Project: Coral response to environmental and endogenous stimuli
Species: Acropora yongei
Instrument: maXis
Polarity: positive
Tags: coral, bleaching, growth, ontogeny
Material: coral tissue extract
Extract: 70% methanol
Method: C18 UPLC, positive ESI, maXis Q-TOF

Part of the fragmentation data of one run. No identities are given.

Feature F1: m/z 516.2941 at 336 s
peak_list <- data.frame(x = c(104.1075, 123.0772, 154.0530, 158.9652, 165.0981, 184.0730, 265.0929, 301.0912, 305.1068, 321.2929, 367.1602, 407.1433, 432.2308, 433.8584),
  i = c(31, 14, 16, 33, 17, 100, 17, 17, 15, 15, 15, 18, 16, 17))

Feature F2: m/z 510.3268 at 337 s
peak_list <- data.frame(x = c(104.1083, 132.1001, 135.0850, 137.0932, 178.1065, 203.1057, 230.2006, 268.1248, 281.1447, 354.8936, 375.2582, 425.4883, 459.8121, 467.7796),
  i = c(100, 34, 17, 17, 34, 16, 15, 20, 16, 17, 16, 17, 17, 17))

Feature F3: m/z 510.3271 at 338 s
peak_list <- data.frame(x = c(104.1067, 132.0992, 136.0513, 169.1243, 170.0807, 252.1447, 261.1416, 277.1414, 315.7945, 317.2390, 339.1385, 401.2019, 422.1982, 430.8004),
  i = c(100, 84, 41, 39, 39, 86, 45, 52, 39, 48, 41, 39, 43, 45))

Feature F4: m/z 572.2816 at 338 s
peak_list <- data.frame(x = c(131.0838, 146.1043, 147.1128, 149.0891, 167.0729, 168.0080, 173.0205, 229.0757, 265.1837, 275.0382, 291.1089, 349.1620, 369.1324, 387.2902),
  i = c(62, 25, 26, 25, 26, 24, 24, 25, 24, 29, 26, 31, 32, 100))

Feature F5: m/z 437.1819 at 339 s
peak_list <- data.frame(x = c(113.0225, 123.0817, 132.9838, 137.0607, 161.1281, 207.8874, 237.0817, 251.0843, 254.9527, 262.8815, 267.0995, 279.1930, 303.1113, 315.2009),
  i = c(61, 61, 54, 54, 43, 50, 43, 48, 48, 50, 46, 43, 100, 46))

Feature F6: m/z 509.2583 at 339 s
peak_list <- data.frame(x = c(95.0886, 107.9664, 128.9503, 138.1346, 157.1015, 178.1104, 193.0983, 235.1307, 295.1400, 305.1245, 347.1163, 352.2222, 379.2207, 393.2338),
  i = c(87, 84, 96, 93, 82, 81, 81, 88, 82, 93, 84, 93, 100, 91))

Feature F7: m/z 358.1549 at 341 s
peak_list <- data.frame(x = c(125.0101, 131.0028, 147.0309, 155.0329, 156.0368, 185.0424, 190.0655, 191.0233, 228.0583, 237.0572, 277.1415, 293.0541, 328.1573, 335.1939),
  i = c(22, 30, 19, 21, 100, 22, 21, 30, 35, 21, 40, 32, 21, 37))

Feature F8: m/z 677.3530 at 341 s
peak_list <- data.frame(x = c(123.0817, 177.1683, 233.2820, 243.2118, 261.2237, 335.2565, 353.2768, 377.0342, 417.2206, 473.2454, 513.4856, 533.2743, 675.3589, 677.3558),
  i = c(22, 30, 19, 52, 100, 39, 27, 19, 22, 21, 21, 23, 95, 36))

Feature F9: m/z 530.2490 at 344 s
peak_list <- data.frame(x = c(146.9174, 215.1842, 275.1309, 277.1284, 280.1981, 283.1574, 285.2482, 300.9188, 303.2536, 331.1925, 346.2010, 354.1146, 417.1635, 450.2565),
  i = c(62, 69, 60, 100, 74, 62, 60, 60, 84, 66, 65, 74, 61, 75))

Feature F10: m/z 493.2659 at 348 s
peak_list <- data.frame(x = c(95.0902, 107.0848, 115.0385, 117.0730, 119.0860, 133.1031, 145.0479, 145.0984, 157.0988, 161.1294, 170.1025, 175.1470, 184.0748, 333.2466),
  i = c(23, 22, 22, 22, 31, 24, 20, 30, 24, 29, 23, 23, 100, 24))

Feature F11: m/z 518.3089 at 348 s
peak_list <- data.frame(x = c(104.1068, 104.1237, 110.0692, 134.9671, 145.0993, 157.0999, 177.0070, 184.0738, 185.0883, 252.0627, 379.1738, 395.8742, 505.2341, 518.3036),
  i = c(25, 13, 12, 11, 11, 12, 11, 100, 11, 11, 11, 15, 11, 18))

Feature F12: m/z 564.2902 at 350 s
peak_list <- data.frame(x = c(104.1081, 146.9055, 146.9798, 181.0227, 333.2011, 359.2595, 360.2606, 381.2402, 442.4949, 462.2100, 463.2160, 505.2304, 505.3421, 506.2347),
  i = c(45, 10, 39, 7, 7, 11, 10, 10, 8, 11, 8, 100, 7, 38))

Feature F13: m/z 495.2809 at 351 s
peak_list <- data.frame(x = c(97.0273, 104.1049, 123.0462, 133.1076, 147.1296, 161.1304, 184.0755, 233.1509, 238.1121, 247.1638, 289.2205, 346.2487, 352.8943, 493.2103),
  i = c(34, 38, 18, 23, 23, 22, 100, 19, 18, 21, 20, 18, 18, 21))

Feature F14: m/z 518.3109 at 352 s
peak_list <- data.frame(x = c(98.9916, 104.1065, 105.1129, 125.0010, 149.1400, 184.0740, 219.0281, 249.0822, 362.2419, 432.3064, 439.2887, 457.2351, 458.2344, 474.3100),
  i = c(11, 44, 8, 11, 12, 100, 11, 10, 9, 9, 8, 23, 12, 9))

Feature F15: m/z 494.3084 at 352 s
peak_list <- data.frame(x = c(104.1078, 125.0062, 126.0020, 133.1052, 137.1047, 147.1151, 176.1500, 184.0747, 199.0952, 258.1031, 279.1184, 311.2539, 398.1141, 494.3122),
  i = c(25, 11, 12, 12, 12, 11, 11, 100, 13, 11, 11, 20, 11, 23))

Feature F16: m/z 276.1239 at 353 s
peak_list <- data.frame(x = c(98.9759, 119.0872, 131.0013, 133.1008, 149.0125, 150.0248, 156.0363, 158.9943, 191.0256, 201.0068, 210.9082, 217.0447, 221.0339, 251.0454),
  i = c(49, 22, 100, 18, 32, 14, 52, 25, 14, 19, 14, 14, 18, 18))

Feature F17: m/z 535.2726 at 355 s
peak_list <- data.frame(x = c(104.1067, 105.0682, 111.0863, 132.1039, 133.1053, 263.1673, 302.1419, 341.1647, 367.2098, 373.2370, 382.3232, 423.8422, 475.2515, 533.2811),
  i = c(100, 12, 15, 68, 11, 11, 14, 11, 10, 16, 10, 10, 10, 18))

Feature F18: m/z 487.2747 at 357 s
peak_list <- data.frame(x = c(104.1215, 135.1125, 141.0570, 203.0476, 216.0691, 231.0676, 235.0690, 240.8744, 251.1562, 284.1422, 332.1631, 353.1369, 404.2805, 410.1358),
  i = c(66, 66, 72, 100, 60, 66, 76, 60, 60, 74, 61, 67, 62, 67))

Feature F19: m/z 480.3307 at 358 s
peak_list <- data.frame(x = c(104.1065, 104.1303, 155.0052, 166.0607, 184.0743, 185.0811, 195.1135, 210.0473, 235.1239, 238.0565, 310.0170, 310.2528, 365.2820, 391.2659),
  i = c(100, 14, 11, 21, 57, 11, 12, 11, 11, 13, 13, 11, 11, 13))

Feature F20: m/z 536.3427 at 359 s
peak_list <- data.frame(x = c(104.1068, 105.1110, 123.0424, 132.1024, 151.1104, 234.9503, 243.1131, 259.0168, 278.1826, 307.1817, 385.8450, 407.1111, 479.2468, 534.3102),
  i = c(100, 24, 24, 38, 25, 22, 21, 21, 21, 21, 21, 21, 22, 25))

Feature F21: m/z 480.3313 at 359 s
peak_list <- data.frame(x = c(104.1075, 145.0489, 151.0737, 163.0703, 184.0737, 185.0763, 226.1302, 249.1640, 277.1545, 309.2386, 310.2733, 330.8771, 354.0767, 357.8615),
  i = c(100, 18, 19, 24, 80, 19, 18, 19, 37, 42, 23, 21, 22, 18))

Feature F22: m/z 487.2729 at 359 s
peak_list <- data.frame(x = c(104.1092, 105.1176, 133.0892, 141.0619, 162.1399, 169.0828, 249.1200, 253.0493, 313.3271, 344.2187, 372.0766, 419.8786, 429.7104, 447.0438),
  i = c(100, 34, 39, 40, 33, 34, 31, 35, 33, 32, 34, 37, 34, 33))

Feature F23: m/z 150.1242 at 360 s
peak_list <- data.frame(x = c(93.0708, 94.0744, 104.0508, 106.0668, 107.0721, 115.0547, 117.0675, 120.0810, 120.1081, 121.0829, 134.0970, 135.1048, 136.1074, 150.1272),
  i = c(4, 3, 5, 4, 6, 4, 4, 25, 3, 4, 55, 100, 19, 18))

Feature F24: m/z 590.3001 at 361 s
peak_list <- data.frame(x = c(107.0893, 123.1148, 146.9821, 175.1498, 184.0728, 385.2737, 386.2794, 405.2989, 407.2553, 408.2612, 409.2646, 531.2498, 532.2490, 533.2628),
  i = c(13, 14, 100, 12, 9, 36, 18, 20, 41, 12, 9, 78, 29, 13))

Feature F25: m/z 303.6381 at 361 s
peak_list <- data.frame(x = c(104.1066, 112.9911, 124.9983, 147.1202, 162.9460, 166.0673, 170.0264, 180.9586, 181.0253, 184.0723, 184.1042, 192.9537, 209.0484, 240.1007),
  i = c(46, 50, 74, 29, 36, 99, 29, 42, 66, 100, 28, 37, 36, 71))

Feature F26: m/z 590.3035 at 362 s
peak_list <- data.frame(x = c(146.9831, 164.9961, 199.1069, 289.2202, 331.2634, 385.2742, 405.1329, 405.3001, 406.3057, 407.2540, 408.2582, 487.2387, 531.2488, 532.2466),
  i = c(100, 12, 11, 12, 14, 70, 14, 39, 14, 56, 37, 17, 75, 31))

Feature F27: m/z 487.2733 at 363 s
peak_list <- data.frame(x = c(127.1176, 131.0679, 145.1022, 173.0949, 186.0459, 197.0794, 206.0583, 217.0866, 225.1715, 255.1218, 265.1620, 288.1802, 403.2110, 485.2668),
  i = c(97, 96, 69, 79, 71, 90, 85, 83, 86, 71, 90, 72, 100, 78))

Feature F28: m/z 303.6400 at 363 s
peak_list <- data.frame(x = c(91.0534, 104.1079, 112.9982, 125.0038, 169.0576, 184.0752, 200.9457, 202.0216, 212.2394, 213.2448, 214.2458, 228.9801, 240.0973, 276.9437),
  i = c(100, 91, 56, 65, 57, 90, 44, 46, 88, 77, 44, 45, 50, 53))

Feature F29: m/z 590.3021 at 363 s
peak_list <- data.frame(x = c(73.0933, 104.1201, 146.9807, 184.0744, 342.1628, 359.7101, 385.2781, 405.3035, 407.2171, 408.2521, 503.2526, 505.2314, 531.2449, 532.2534),
  i = c(24, 23, 47, 100, 26, 20, 52, 20, 21, 38, 19, 26, 46, 22))

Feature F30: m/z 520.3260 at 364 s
peak_list <- data.frame(x = c(104.1077, 127.0368, 131.0884, 146.1085, 184.0753, 195.0951, 231.0326, 263.2502, 321.1300, 339.2791, 345.0883, 407.2041, 445.9606, 502.3481),
  i = c(37, 8, 16, 9, 100, 9, 8, 8, 9, 9, 9, 8, 8, 9))

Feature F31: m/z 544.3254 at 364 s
peak_list <- data.frame(x = c(104.1075, 124.9990, 184.0741, 185.0777, 185.1074, 305.2130, 337.2760, 362.8868, 367.2064, 480.7475, 483.2486, 484.2315, 526.3284, 528.3404),
  i = c(28, 6, 100, 6, 4, 4, 5, 4, 3, 4, 7, 5, 8, 3))

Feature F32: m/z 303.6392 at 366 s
peak_list <- data.frame(x = c(104.1082, 105.0681, 112.9909, 117.0694, 124.9983, 136.9331, 149.0333, 162.9458, 167.0432, 184.0748, 210.9698, 212.2383, 240.1048, 245.0907),
  i = c(100, 18, 59, 25, 37, 27, 18, 26, 28, 80, 23, 30, 37, 19))

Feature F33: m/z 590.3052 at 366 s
peak_list <- data.frame(x = c(104.1074, 105.1096, 146.9825, 207.9960, 386.2686, 387.2939, 413.2376, 488.2097, 503.2230, 504.2682, 531.2454, 532.2496, 533.2576, 590.3055),
  i = c(35, 9, 12, 6, 6, 8, 5, 5, 5, 5, 100, 20, 13, 15))

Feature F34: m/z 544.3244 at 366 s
peak_list <- data.frame(x = c(104.1083, 163.1145, 184.0729, 265.0864, 267.1089, 274.1182, 293.1668, 294.1661, 295.1568, 347.2272, 363.8765, 365.9409, 369.0349, 416.1881),
  i = c(14, 11, 100, 9, 9, 8, 8, 10, 9, 9, 8, 9, 10, 9))

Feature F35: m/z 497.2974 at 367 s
peak_list <- data.frame(x = c(109.0349, 133.0994, 149.1353, 151.0443, 151.1520, 155.0897, 184.0751, 185.0917, 193.1617, 218.9458, 241.0849, 253.1918, 342.9682, 463.2924),
  i = c(17, 27, 15, 15, 15, 16, 100, 16, 16, 17, 15, 16, 15, 17))

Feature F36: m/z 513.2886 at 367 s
peak_list <- data.frame(x = c(91.0567, 121.1025, 123.0463, 127.0431, 155.1220, 203.0457, 219.2140, 233.2331, 305.1312, 315.0276, 317.2285, 402.8500, 421.1848, 511.2416),
  i = c(90, 86, 93, 93, 100, 80, 80, 81, 83, 100, 94, 84, 87, 80))

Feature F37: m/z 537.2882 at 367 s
peak_list <- data.frame(x = c(104.1075, 105.1171, 135.1197, 213.0494, 259.0811, 279.1295, 283.2075, 318.2004, 343.1821, 365.1609, 423.1980, 465.3252, 468.2619, 516.3663),
  i = c(100, 47, 43, 54, 45, 44, 43, 48, 48, 53, 59, 44, 48, 56))

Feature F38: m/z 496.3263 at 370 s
peak_list <- data.frame(x = c(104.1072, 123.0459, 125.0000, 138.0663, 145.1037, 181.0835, 184.0717, 184.2148, 239.2399, 243.2087, 284.1687, 313.2721, 417.2555, 463.2911),
  i = c(10, 10, 19, 12, 10, 10, 100, 10, 11, 11, 10, 10, 10, 10))

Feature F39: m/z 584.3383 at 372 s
peak_list <- data.frame(x = c(127.0745, 149.0964, 247.1451, 249.0729, 321.2465, 353.1935, 429.2032, 458.0981, 483.2066, 525.2825, 526.2870, 527.2873, 552.1868, 584.3444),
  i = c(12, 12, 11, 12, 11, 12, 12, 11, 11, 100, 26, 20, 11, 17))

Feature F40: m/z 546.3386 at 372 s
peak_list <- data.frame(x = c(184.0738, 248.1034, 271.2393, 275.0844, 293.1191, 315.9041, 338.1204, 345.2053, 346.0748, 363.3013, 383.0355, 387.1009, 388.1942, 529.2940),
  i = c(100, 7, 8, 11, 7, 10, 10, 7, 8, 9, 7, 7, 7, 7))

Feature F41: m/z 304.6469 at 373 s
peak_list <- data.frame(x = c(104.1061, 125.0034, 132.0946, 149.0988, 154.9446, 168.0441, 169.0440, 180.9581, 184.0753, 192.9613, 193.0012, 240.0334, 240.1035, 296.0632),
  i = c(54, 20, 23, 19, 20, 20, 20, 32, 100, 30, 23, 22, 41, 34))

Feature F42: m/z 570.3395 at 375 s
peak_list <- data.frame(x = c(93.0693, 95.0816, 104.1066, 105.1113, 163.1144, 184.0736, 186.0711, 213.1218, 381.1601, 384.2670, 387.2847, 388.2940, 552.3390, 553.3748),
  i = c(5, 5, 34, 6, 5, 100, 6, 5, 5, 6, 10, 7, 8, 5))

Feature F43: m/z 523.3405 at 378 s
peak_list <- data.frame(x = c(98.9818, 107.9746, 124.9985, 184.0742, 195.1500, 236.1507, 291.1258, 295.1568, 314.0885, 323.1898, 366.3940, 388.8924, 463.2452, 505.3771),
  i = c(8, 7, 12, 100, 10, 8, 7, 7, 8, 7, 9, 9, 9, 8))

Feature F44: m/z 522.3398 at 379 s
peak_list <- data.frame(x = c(127.0475, 155.1021, 166.0686, 179.1102, 184.0733, 198.9745, 205.1985, 252.0783, 281.1179, 281.1846, 339.2813, 405.1658, 431.2423, 503.1245),
  i = c(17, 17, 19, 17, 100, 17, 17, 18, 17, 15, 16, 17, 16, 16))

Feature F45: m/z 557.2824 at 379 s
peak_list <- data.frame(x = c(109.0298, 109.1012, 125.1290, 177.1287, 221.2252, 239.2373, 240.2421, 257.2473, 313.2741, 314.2783, 315.2784, 331.2939, 339.1640, 539.2992),
  i = c(10, 12, 12, 10, 10, 58, 20, 17, 100, 20, 12, 9, 13, 9))

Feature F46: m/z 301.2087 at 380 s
peak_list <- data.frame(x = c(112.9918, 117.0710, 118.9208, 119.0857, 129.0731, 131.0845, 136.9313, 145.1022, 159.1179, 162.9454, 173.1320, 184.0769, 192.9608, 210.9711),
  i = c(100, 40, 33, 48, 36, 49, 61, 52, 34, 50, 34, 61, 56, 40))

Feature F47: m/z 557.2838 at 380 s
peak_list <- data.frame(x = c(95.0856, 109.0284, 109.0994, 127.1506, 173.1595, 210.0099, 239.2361, 240.2349, 245.0467, 257.2477, 262.1230, 313.2719, 314.2759, 385.9539),
  i = c(18, 17, 35, 17, 18, 19, 78, 20, 17, 27, 17, 100, 21, 17))

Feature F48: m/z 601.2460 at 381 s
peak_list <- data.frame(x = c(104.1053, 117.0952, 179.1792, 223.1471, 282.1028, 283.1031, 287.6856, 307.1433, 397.3002, 423.2328, 469.2521, 482.2702, 504.3537, 599.2986),
  i = c(70, 74, 79, 85, 75, 68, 100, 79, 79, 82, 82, 71, 100, 73))

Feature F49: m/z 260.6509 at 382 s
peak_list <- data.frame(x = c(104.1069, 112.9894, 118.9212, 125.0055, 136.9316, 154.9412, 158.0381, 162.9478, 180.9558, 184.0754, 192.9582, 210.9698, 228.9748, 236.9447),
  i = c(32, 20, 18, 10, 100, 26, 10, 24, 19, 12, 19, 17, 12, 10))

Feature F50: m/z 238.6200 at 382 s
peak_list <- data.frame(x = c(104.9237, 118.9206, 125.0945, 136.9314, 153.0222, 154.9434, 161.9626, 162.9471, 180.0677, 183.1196, 192.9583, 198.9605, 212.9796, 228.9748),
  i = c(20, 51, 21, 84, 21, 100, 21, 35, 19, 21, 33, 19, 36, 27))

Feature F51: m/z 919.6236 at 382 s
peak_list <- data.frame(x = c(104.1069, 345.3273, 389.3007, 453.2840, 460.2773, 481.3404, 482.2586, 482.3618, 483.2617, 483.3615, 484.3678, 504.3500, 512.3527, 916.5650),
  i = c(9, 3, 7, 4, 6, 3, 21, 100, 7, 33, 15, 3, 6, 3))

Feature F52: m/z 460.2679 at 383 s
peak_list <- data.frame(x = c(120.9662, 136.9317, 145.9979, 176.9941, 195.0033, 196.0064, 266.2839, 290.9362, 337.2721, 338.2740, 399.2289, 417.2390, 418.2423, 419.2426),
  i = c(7, 3, 5, 50, 8, 3, 7, 4, 6, 3, 6, 100, 22, 4))

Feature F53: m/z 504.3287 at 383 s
peak_list <- data.frame(x = c(104.1075, 124.0771, 185.9984, 245.0226, 320.8620, 401.2411, 415.2881, 417.2289, 444.1712, 445.2694, 446.2731, 447.2785, 460.3252, 463.2333),
  i = c(37, 5, 5, 5, 5, 9, 5, 6, 5, 100, 24, 12, 6, 5))

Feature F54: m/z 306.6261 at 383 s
peak_list <- data.frame(x = c(118.9209, 121.0998, 135.1186, 136.9313, 154.9437, 184.0773, 192.9574, 193.0735, 196.9533, 210.9695, 211.9656, 228.9756, 239.0994, 246.9891),
  i = c(26, 18, 25, 100, 41, 23, 54, 22, 19, 26, 35, 31, 18, 34))

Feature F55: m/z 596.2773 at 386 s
peak_list <- data.frame(x = c(120.9659, 124.9987, 146.9830, 159.1156, 167.0599, 184.0739, 195.0136, 207.9984, 209.0018, 308.9039, 376.0795, 389.3004, 535.2801, 535.3210),
  i = c(31, 11, 19, 11, 11, 24, 12, 100, 18, 12, 12, 20, 21, 12))

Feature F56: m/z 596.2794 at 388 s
peak_list <- data.frame(x = c(104.1068, 120.9669, 189.9872, 195.0050, 207.9984, 282.0337, 389.3034, 411.2895, 429.2868, 491.2464, 507.2171, 509.2618, 510.2633, 535.2846),
  i = c(16, 10, 11, 10, 50, 14, 20, 14, 15, 22, 15, 100, 36, 16))

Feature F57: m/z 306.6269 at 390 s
peak_list <- data.frame(x = c(105.0693, 109.0962, 136.9307, 154.9427, 185.1306, 192.9556, 194.9536, 210.9676, 223.9639, 228.9803, 239.0842, 240.0978, 247.1011, 301.0530),
  i = c(15, 24, 100, 24, 16, 19, 15, 33, 16, 22, 15, 26, 23, 16))

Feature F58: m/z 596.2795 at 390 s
peak_list <- data.frame(x = c(120.9683, 176.9924, 195.0021, 207.9974, 389.3048, 411.2845, 429.3017, 491.2534, 492.2582, 509.2641, 510.2675, 511.2685, 535.2720, 594.3454),
  i = c(12, 13, 20, 66, 12, 13, 20, 29, 26, 100, 34, 10, 14, 12))

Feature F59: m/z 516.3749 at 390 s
peak_list <- data.frame(x = c(104.1066, 122.0569, 132.1023, 139.0716, 153.0861, 193.0853, 252.1477, 303.2081, 304.9850, 348.1064, 382.8795, 395.8540, 398.0229, 405.1697),
  i = c(100, 18, 64, 19, 24, 17, 27, 17, 18, 17, 17, 27, 19, 19))

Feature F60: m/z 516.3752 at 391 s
peak_list <- data.frame(x = c(104.1075, 132.1027, 135.0292, 140.0715, 184.0740, 187.0588, 241.1092, 243.9047, 265.2545, 320.8965, 330.1494, 390.1763, 457.2459, 473.3263),
  i = c(83, 100, 43, 42, 50, 58, 47, 45, 44, 46, 42, 45, 56, 56))

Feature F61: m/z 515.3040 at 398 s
peak_list <- data.frame(x = c(156.0280, 165.0546, 174.9794, 195.1000, 219.1727, 327.1123, 333.1982, 362.8220, 365.1304, 366.8590, 373.1562, 385.1691, 387.2459, 452.2600),
  i = c(91, 92, 84, 86, 98, 97, 92, 89, 95, 100, 81, 84, 94, 86))

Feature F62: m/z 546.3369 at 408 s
peak_list <- data.frame(x = c(104.1066, 105.1089, 146.9809, 157.0638, 185.1207, 271.3212, 341.3093, 443.2463, 461.2598, 487.2805, 488.2811, 489.2931, 490.3064, 496.2293),
  i = c(61, 8, 21, 5, 6, 5, 24, 8, 6, 100, 22, 5, 5, 5))

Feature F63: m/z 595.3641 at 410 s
peak_list <- data.frame(x = c(101.0538, 153.1503, 163.1095, 207.9991, 258.9209, 267.1221, 326.1915, 377.2310, 387.2421, 431.2716, 479.2906, 482.0613, 506.2904, 593.3964),
  i = c(78, 71, 66, 99, 88, 70, 71, 68, 71, 84, 69, 68, 100, 84))

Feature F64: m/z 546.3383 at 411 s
peak_list <- data.frame(x = c(104.1064, 123.0992, 146.9838, 155.0699, 172.0381, 221.1541, 238.1154, 239.0959, 301.1844, 341.3050, 363.2845, 428.2556, 487.2757, 488.2823),
  i = c(37, 18, 32, 18, 18, 18, 18, 18, 18, 26, 18, 23, 100, 36))

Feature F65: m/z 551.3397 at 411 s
peak_list <- data.frame(x = c(104.1075, 107.9663, 184.0722, 215.0877, 233.0933, 279.9247, 323.8557, 363.2732, 366.9237, 375.8831, 401.1102, 412.9788, 421.2501, 549.3422),
  i = c(60, 30, 100, 34, 36, 32, 32, 29, 30, 28, 33, 28, 33, 29))

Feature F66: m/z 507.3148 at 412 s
peak_list <- data.frame(x = c(104.1096, 169.0519, 221.1484, 242.9241, 249.1140, 305.2009, 309.1248, 319.1883, 349.2701, 355.1451, 360.9936, 375.2084, 481.2841, 505.3485),
  i = c(83, 97, 91, 83, 73, 100, 74, 87, 86, 83, 73, 76, 82, 85))

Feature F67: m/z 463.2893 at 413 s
peak_list <- data.frame(x = c(107.9664, 123.1148, 170.0133, 175.0216, 254.0827, 265.1774, 266.1343, 292.9218, 311.1085, 319.2168, 331.2939, 338.2195, 345.8863, 373.2834),
  i = c(71, 100, 66, 69, 78, 83, 74, 95, 72, 97, 72, 76, 84, 72))

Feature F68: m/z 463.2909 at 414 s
peak_list <- data.frame(x = c(137.0000, 156.9941, 227.2000, 243.0356, 252.2870, 294.3156, 295.1945, 295.3227, 303.2326, 312.3233, 318.8540, 377.2155, 392.2935, 461.3210),
  i = c(8, 8, 8, 8, 8, 100, 8, 10, 11, 34, 8, 8, 10, 10))

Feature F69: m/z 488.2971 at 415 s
peak_list <- data.frame(x = c(120.9677, 145.9995, 176.9931, 195.0047, 295.3258, 364.7083, 365.3012, 366.3003, 427.2601, 428.2583, 445.2712, 446.2714, 447.2776, 463.2237),
  i = c(5, 11, 56, 11, 4, 4, 13, 4, 8, 5, 100, 29, 8, 4))

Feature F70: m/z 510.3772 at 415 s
peak_list <- data.frame(x = c(104.1075, 105.1098, 113.1302, 125.0011, 166.0603, 167.9814, 184.0735, 196.0044, 199.0363, 449.2390, 450.2491, 467.2484, 507.3239, 508.3334),
  i = c(100, 9, 5, 12, 11, 16, 51, 5, 5, 33, 11, 17, 6, 7))

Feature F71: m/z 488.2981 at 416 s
peak_list <- data.frame(x = c(104.1067, 120.9670, 145.9983, 176.9921, 178.0003, 195.0026, 365.2971, 427.2610, 428.2587, 445.2697, 445.4890, 446.2741, 447.2761, 447.3081),
  i = c(3, 15, 8, 49, 5, 10, 7, 7, 6, 100, 3, 23, 6, 6))

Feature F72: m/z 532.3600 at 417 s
peak_list <- data.frame(x = c(104.1070, 105.1111, 139.0194, 146.9823, 254.0131, 262.0433, 343.1678, 463.7087, 473.3014, 473.3752, 474.3051, 475.3183, 504.7696, 529.2216),
  i = c(50, 5, 5, 5, 5, 5, 5, 5, 100, 5, 31, 7, 4, 5))

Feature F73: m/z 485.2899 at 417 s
peak_list <- data.frame(x = c(145.9982, 176.9927, 177.0920, 195.0056, 237.1124, 329.6661, 341.1357, 397.2578, 427.2590, 445.2693, 448.2067, 462.2271, 479.2411, 482.3547),
  i = c(10, 15, 4, 8, 4, 4, 4, 5, 18, 100, 4, 4, 4, 4))

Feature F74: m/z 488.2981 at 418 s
peak_list <- data.frame(x = c(120.9667, 145.9962, 164.0060, 176.9935, 195.0024, 205.1935, 294.3155, 345.2433, 366.3053, 373.2380, 427.2549, 445.2699, 446.2745, 447.2697),
  i = c(11, 6, 4, 64, 8, 4, 3, 3, 4, 3, 6, 100, 29, 5))

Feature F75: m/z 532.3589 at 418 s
peak_list <- data.frame(x = c(97.1080, 104.1069, 146.9780, 193.0876, 198.9844, 203.9980, 294.3217, 303.1052, 323.0119, 335.2074, 473.3023, 474.3045, 475.2870, 532.3649),
  i = c(7, 31, 6, 7, 6, 7, 8, 8, 7, 6, 100, 27, 10, 10))

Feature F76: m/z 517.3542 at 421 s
peak_list <- data.frame(x = c(123.0747, 233.0807, 261.0157, 283.2505, 293.1778, 306.0630, 321.2388, 327.1909, 401.2743, 421.2493, 438.8005, 442.2382, 451.2271, 471.2459),
  i = c(100, 77, 81, 64, 79, 79, 67, 69, 62, 62, 63, 62, 62, 62))

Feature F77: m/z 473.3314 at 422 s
peak_list <- data.frame(x = c(153.0789, 184.0804, 190.0187, 238.9053, 270.9315, 318.2893, 321.2431, 337.2246, 342.1028, 373.3217, 383.2267, 413.2541, 416.8545, 471.3072),
  i = c(96, 76, 72, 82, 82, 68, 84, 68, 71, 71, 100, 79, 68, 68))

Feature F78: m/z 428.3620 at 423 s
peak_list <- data.frame(x = c(125.0991, 253.0400, 255.1560, 279.1163, 283.1473, 311.2894, 314.9429, 326.9109, 358.2422, 367.1870, 369.1383, 385.1966, 412.8334, 426.4209),
  i = c(68, 55, 57, 60, 60, 100, 59, 61, 59, 60, 64, 61, 62, 55))

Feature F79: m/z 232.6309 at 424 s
peak_list <- data.frame(x = c(108.9591, 121.1024, 123.0219, 135.0387, 151.0467, 154.0653, 175.0885, 184.0931, 184.1552, 193.0975, 203.0432, 203.9148, 212.1353, 221.1357),
  i = c(19, 16, 18, 20, 17, 20, 20, 40, 20, 100, 16, 17, 16, 17))

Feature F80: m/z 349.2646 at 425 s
peak_list <- data.frame(x = c(95.0886, 109.0662, 111.0844, 123.0374, 123.0794, 128.9841, 147.1162, 148.1138, 159.1183, 179.1424, 293.2100, 294.2091, 295.2116, 331.2575),
  i = c(12, 18, 11, 13, 100, 11, 12, 11, 12, 30, 44, 20, 14, 13))

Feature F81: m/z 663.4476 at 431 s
peak_list <- data.frame(x = c(134.9971, 181.0840, 184.0716, 235.1243, 272.9464, 275.1637, 386.1814, 395.2131, 402.2230, 417.0859, 462.7957, 468.7314, 532.8301, 660.4318),
  i = c(98, 74, 100, 79, 78, 84, 72, 98, 85, 91, 79, 85, 74, 87))

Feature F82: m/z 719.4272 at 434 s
peak_list <- data.frame(x = c(164.0802, 213.1247, 215.1030, 216.1074, 233.1266, 245.1177, 246.1192, 247.1276, 353.1979, 371.1865, 371.2180, 372.1836, 372.2176, 393.2214),
  i = c(14, 11, 16, 11, 13, 100, 22, 15, 17, 67, 89, 10, 24, 17))

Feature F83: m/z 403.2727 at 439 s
peak_list <- data.frame(x = c(119.0860, 131.0838, 133.1026, 135.0786, 145.1023, 161.1323, 173.1332, 185.1318, 187.1488, 211.1478, 215.1784, 227.1831, 269.2265, 293.2335),
  i = c(56, 53, 35, 35, 100, 56, 45, 32, 38, 27, 49, 36, 42, 30))

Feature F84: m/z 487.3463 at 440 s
peak_list <- data.frame(x = c(104.9701, 123.0439, 156.0651, 231.0526, 280.2242, 294.9685, 302.1415, 360.1577, 367.1946, 368.1967, 369.1989, 392.9252, 403.2775, 404.2823),
  i = c(10, 12, 10, 11, 9, 9, 9, 9, 100, 16, 9, 9, 15, 10))

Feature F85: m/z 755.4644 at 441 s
peak_list <- data.frame(x = c(135.0063, 226.9540, 250.8979, 261.0869, 353.2115, 354.2148, 355.2235, 402.2588, 403.2782, 422.3142, 425.2668, 426.2752, 527.3635, 603.7803),
  i = c(7, 7, 9, 9, 100, 32, 8, 9, 19, 9, 12, 13, 9, 9))

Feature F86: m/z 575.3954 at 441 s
peak_list <- data.frame(x = c(135.0063, 237.0997, 249.1383, 304.2036, 304.9052, 349.2400, 353.2010, 373.8946, 389.3069, 393.3477, 456.8125, 503.2383, 504.2547, 521.2481),
  i = c(50, 50, 59, 40, 41, 62, 44, 48, 53, 52, 42, 100, 44, 48))

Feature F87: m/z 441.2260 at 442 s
peak_list <- data.frame(x = c(158.9675, 161.1580, 164.0766, 184.0768, 189.0019, 218.9927, 224.9196, 235.0874, 278.2520, 377.2536, 404.2807, 405.2216, 414.8286, 441.2255),
  i = c(100, 63, 61, 64, 66, 81, 63, 71, 86, 86, 87, 63, 90, 80))

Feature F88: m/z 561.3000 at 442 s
peak_list <- data.frame(x = c(109.1024, 176.9941, 195.0039, 195.0441, 196.0059, 247.1510, 269.0376, 276.2803, 313.1930, 316.1230, 349.2099, 367.3156, 368.3271, 459.3166),
  i = c(17, 16, 100, 17, 25, 16, 19, 18, 17, 17, 18, 60, 35, 20))

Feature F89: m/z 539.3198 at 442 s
peak_list <- data.frame(x = c(113.0899, 122.1052, 155.0623, 158.9624, 173.1281, 293.2824, 367.3200, 368.3164, 369.3289, 385.2780, 434.2393, 442.8287, 536.7783, 539.3236),
  i = c(11, 15, 11, 10, 13, 10, 100, 18, 10, 10, 11, 10, 10, 10))

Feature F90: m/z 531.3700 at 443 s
peak_list <- data.frame(x = c(132.9928, 150.1260, 153.0517, 192.9321, 195.0943, 262.9230, 281.1313, 300.8908, 309.1686, 332.8857, 357.1541, 447.2332, 465.2520, 474.3840),
  i = c(95, 79, 94, 87, 80, 95, 80, 74, 100, 90, 75, 77, 79, 92))

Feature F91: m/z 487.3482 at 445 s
peak_list <- data.frame(x = c(200.9617, 227.1372, 273.0618, 279.0899, 299.1539, 300.9051, 304.6832, 335.2178, 336.8887, 361.1752, 373.1298, 385.2047, 430.3181, 485.3172),
  i = c(85, 82, 95, 100, 86, 100, 94, 88, 82, 83, 89, 82, 89, 86))
